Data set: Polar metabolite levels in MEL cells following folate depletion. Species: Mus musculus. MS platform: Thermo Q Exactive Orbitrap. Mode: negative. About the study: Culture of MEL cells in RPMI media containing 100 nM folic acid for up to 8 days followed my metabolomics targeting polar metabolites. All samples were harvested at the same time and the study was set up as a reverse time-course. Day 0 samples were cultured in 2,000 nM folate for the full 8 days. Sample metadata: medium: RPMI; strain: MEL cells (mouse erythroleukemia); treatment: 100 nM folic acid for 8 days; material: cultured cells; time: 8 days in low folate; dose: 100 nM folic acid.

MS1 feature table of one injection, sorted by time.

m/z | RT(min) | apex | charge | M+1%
128.036 | 18.67 | 5.0e5 | - | -
99.009 | 18.67 | 1.6e5 | - | -
441.848 | 18.67 | 3.5e4 | - | -
388.866 | 18.67 | 2.8e4 | - | -
96.970 | 18.69 | 2.8e5 | - | -
408.857 | 18.69 | 4.6e4 | - | -
391.868 | 18.69 | 3.7e4 | - | -
477.836 | 18.69 | 3.7e4 | - | -
338.886 | 18.69 | 3.2e4 | - | -
522.808 | 18.69 | 2.7e4 | - | -
111.009 | 18.72 | 2.8e5 | - | -
194.953 | 18.72 | 8.1e4 | - | -
556.808 | 18.72 | 4.9e4 | - | -
470.839 | 18.72 | 3.7e4 | - | -
110.025 | 18.74 | 2.9e5 | - | -
523.821 | 18.74 | 3.8e4 | - | -
503.825 | 18.74 | 3.4e4 | - | -
693.767 | 18.74 | 3.4e4 | - | -
629.788 | 18.74 | 3.3e4 | - | -
620.788 | 18.74 | 3.0e4 | - | -
356.886 | 18.74 | 2.8e4 | - | -
105.020 | 18.77 | 1.8e5 | - | -
138.020 | 18.77 | 7.7e4 | - | -
662.774 | 18.77 | 5.2e4 | - | -
841.722 | 18.77 | 3.1e4 | - | -
156.944 | 18.79 | 3.4e5 | - | -
134.986 | 18.79 | 2.0e5 | - | -
101.981 | 18.79 | 1.1e5 | - | -
140.966 | 18.79 | 7.4e4 | - | -
735.754 | 18.79 | 5.2e4 | - | -
694.770 | 18.79 | 4.3e4 | - | -
222.881 | 18.79 | 3.6e4 | - | -
200.958 | 18.81 | 4.7e5 | - | -
222.915 | 18.81 | 2.2e5 | - | -
136.041 | 18.81 | 1.6e5 | - | -
178.976 | 18.81 | 5.8e4 | - | -
578.817 | 18.81 | 4.4e4 | - | -
661.780 | 18.81 | 3.0e4 | - | -
101.025 | 18.84 | 3.1e5 | - | -
82.974 | 18.84 | 1.5e5 | - | -
262.908 | 18.84 | 1.4e5 | - | -
134.048 | 18.84 | 6.7e4 | - | -
118.009 | 18.84 | 4.7e4 | - | -
224.917 | 18.84 | 4.0e4 | - | -
100.982 | 18.86 | 1.7e5 | - | -
116.072 | 18.86 | 1.4e5 | - | -
416.843 | 18.86 | 6.1e4 | - | -
86.025 | 18.86 | 5.1e4 | - | -
160.965 | 18.89 | 9.8e4 | - | -
966.353 | 18.89 | 7.2e4 | - | -
246.931 | 18.89 | 6.3e4 | - | -
139.052 | 18.89 | 4.8e4 | - | -
91.040 | 18.89 | 4.8e4 | - | -
364.875 | 18.91 | 1.6e5 | - | -
100.991 | 18.91 | 9.5e4 | - | -
368.874 | 18.91 | 7.0e4 | - | -
232.925 | 18.93 | 1.2e5 | - | -
137.036 | 18.93 | 1.1e5 | - | -
240.950 | 18.93 | 6.6e4 | - | -
84.991 | 18.93 | 6.2e4 | - | -
306.922 | 18.96 | 3.4e5 | - | -
188.928 | 18.96 | 2.3e5 | - | -
122.922 | 18.96 | 2.0e5 | - | -
344.878 | 18.98 | 2.8e5 | - | -
334.917 | 18.98 | 2.5e5 | - | -
246.898 | 18.98 | 2.1e5 | - | -
211.953 | 18.98 | 2.0e5 | - | -
296.919 | 18.98 | 1.8e5 | - | -
397.861 | 18.98 | 1.7e5 | - | -
408.856 | 18.98 | 1.5e5 | - | -
417.858 | 18.98 | 1.3e5 | - | -
394.853 | 18.98 | 9.8e4 | - | -
253.927 | 19.00 | 1.6e5 | - | -
314.919 | 19.00 | 1.5e5 | - | -
373.886 | 19.00 | 1.4e5 | - | -
646.790 | 19.00 | 1.0e5 | - | -
109.041 | 19.00 | 8.5e4 | - | -
434.844 | 19.00 | 7.9e4 | - | -
228.920 | 19.03 | 5.3e5 | - | -
122.964 | 19.03 | 4.5e5 | - | -
386.882 | 19.03 | 3.2e5 | - | -
100.983 | 19.03 | 2.9e5 | - | -
142.983 | 19.03 | 1.9e5 | - | -
852.725 | 19.03 | 1.9e5 | - | -
188.869 | 19.03 | 1.8e5 | - | -
720.269 | 19.03 | 1.8e5 | - | -
122.931 | 19.03 | 1.8e5 | - | -
399.872 | 19.03 | 1.8e5 | - | -
286.891 | 19.03 | 1.7e5 | - | -
664.784 | 19.03 | 1.3e5 | - | -
697.444 | 19.03 | 1.2e5 | - | -
188.947 | 19.05 | 4.2e5 | - | -
898.212 | 19.05 | 4.2e5 | - | -
207.954 | 19.05 | 3.6e5 | - | -
134.973 | 19.05 | 3.3e5 | - | -
190.955 | 19.05 | 3.1e5 | - | -
378.888 | 19.05 | 2.9e5 | - | -
122.974 | 19.05 | 2.3e5 | - | -
538.821 | 19.05 | 1.8e5 | - | -
100.958 | 19.05 | 1.2e5 | - | -
101.019 | 19.05 | 1.1e5 | - | -
392.856 | 19.05 | 1.0e5 | - | -
122.963 | 19.08 | 5.2e5 | - | -
480.854 | 19.08 | 5.1e5 | - | -
873.719 | 19.08 | 3.9e5 | - | -
270.929 | 19.08 | 3.6e5 | - | -
825.398 | 19.08 | 3.4e5 | - | -
527.331 | 19.08 | 3.3e5 | 2 | 45
294.891 | 19.08 | 3.2e5 | - | -
356.905 | 19.08 | 3.1e5 | - | -
558.819 | 19.08 | 2.9e5 | - | -
932.700 | 19.08 | 2.9e5 | - | -
438.867 | 19.08 | 2.7e5 | - | -
228.958 | 19.08 | 2.5e5 | - | -
865.731 | 19.08 | 2.3e5 | - | -
402.373 | 19.08 | 2.3e5 | - | -
454.854 | 19.08 | 2.2e5 | - | -
931.363 | 19.08 | 2.1e5 | - | -
123.014 | 19.08 | 1.7e5 | - | -
294.882 | 19.08 | 1.7e5 | - | -
648.456 | 19.08 | 1.5e5 | - | -
82.087 | 19.08 | 1.4e5 | - | -
100.952 | 19.08 | 1.3e5 | - | -
101.013 | 19.08 | 1.3e5 | - | -
141.982 | 19.08 | 1.1e5 | - | -
966.018 | 19.10 | 4.6e5 | - | -
825.065 | 19.10 | 4.6e5 | - | -
767.753 | 19.10 | 4.4e5 | 3 | 75
99.007 | 19.10 | 4.2e5 | - | -
789.744 | 19.10 | 4.2e5 | 3 | 83
91.638 | 19.10 | 3.5e5 | - | -
673.800 | 19.10 | 3.2e5 | - | -
951.195 | 19.10 | 3.1e5 | 2 | 90
334.918 | 19.10 | 3.1e5 | - | -
588.838 | 19.10 | 2.4e5 | - | -
354.894 | 19.10 | 2.4e5 | - | -
100.989 | 19.10 | 2.3e5 | - | -
812.749 | 19.10 | 2.3e5 | - | -
866.725 | 19.10 | 2.3e5 | - | -
626.131 | 19.10 | 2.2e5 | - | -
180.927 | 19.10 | 2.2e5 | - | -
294.918 | 19.10 | 2.2e5 | - | -
984.681 | 19.10 | 2.1e5 | - | -
228.817 | 19.10 | 1.9e5 | - | -
244.964 | 19.10 | 1.9e5 | - | -
485.855 | 19.10 | 1.7e5 | - | -
70.312 | 19.10 | 1.6e5 | - | -
150.963 | 19.10 | 1.6e5 | - | -
271.938 | 19.10 | 1.5e5 | - | -
740.264 | 19.10 | 1.2e5 | - | -
400.603 | 19.10 | 9.6e4 | - | -
860.722 | 19.12 | 3.6e5 | - | -
931.197 | 19.12 | 3.3e5 | - | -
719.100 | 19.12 | 3.1e5 | - | -
878.716 | 19.12 | 3.0e5 | - | -
813.740 | 19.12 | 3.0e5 | - | -
896.043 | 19.12 | 2.6e5 | - | -
315.402 | 19.12 | 2.6e5 | - | -
590.817 | 19.12 | 2.3e5 | - | -
121.030 | 19.12 | 2.1e5 | - | -
779.765 | 19.12 | 2.1e5 | - | -
186.973 | 19.12 | 2.0e5 | - | -
205.966 | 19.12 | 1.9e5 | - | -
156.955 | 19.12 | 1.9e5 | - | -
838.731 | 19.12 | 1.8e5 | - | -
73.977 | 19.12 | 1.6e5 | - | -
547.327 | 19.12 | 1.4e5 | - | -
138.999 | 19.12 | 1.4e5 | - | -
100.219 | 19.12 | 1.3e5 | - | -
91.745 | 19.12 | 1.0e5 | - | -
706.785 | 19.15 | 4.4e5 | - | -
91.640 | 19.15 | 3.9e5 | - | -
979.348 | 19.15 | 3.3e5 | - | -
620.816 | 19.15 | 3.1e5 | - | -
256.927 | 19.15 | 3.0e5 | - | -
334.881 | 19.15 | 2.9e5 | - | -
732.765 | 19.15 | 2.8e5 | - | -
707.775 | 19.15 | 2.3e5 | - | -
103.414 | 19.15 | 2.2e5 | - | -
103.412 | 19.15 | 2.1e5 | - | -
296.920 | 19.15 | 2.1e5 | - | -
600.818 | 19.15 | 2.0e5 | - | -
944.362 | 19.15 | 2.0e5 | - | -
782.083 | 19.15 | 1.8e5 | - | -
440.831 | 19.15 | 1.7e5 | - | -
76.199 | 19.15 | 1.6e5 | - | -
87.974 | 19.15 | 1.6e5 | - | -
189.027 | 19.15 | 1.5e5 | - | -
85.751 | 19.15 | 1.4e5 | - | -
165.974 | 19.17 | 4.6e5 | - | -
838.399 | 19.17 | 4.3e5 | - | -
732.431 | 19.17 | 4.2e5 | - | -
388.889 | 19.17 | 4.1e5 | - | -
895.708 | 19.17 | 3.5e5 | - | -
909.039 | 19.17 | 3.5e5 | 3 | 93
803.075 | 19.17 | 3.1e5 | 3 | 85
79.865 | 19.17 | 3.1e5 | - | -
366.886 | 19.17 | 2.6e5 | - | -
208.955 | 19.17 | 2.5e5 | - | -
904.203 | 19.17 | 2.5e5 | - | -
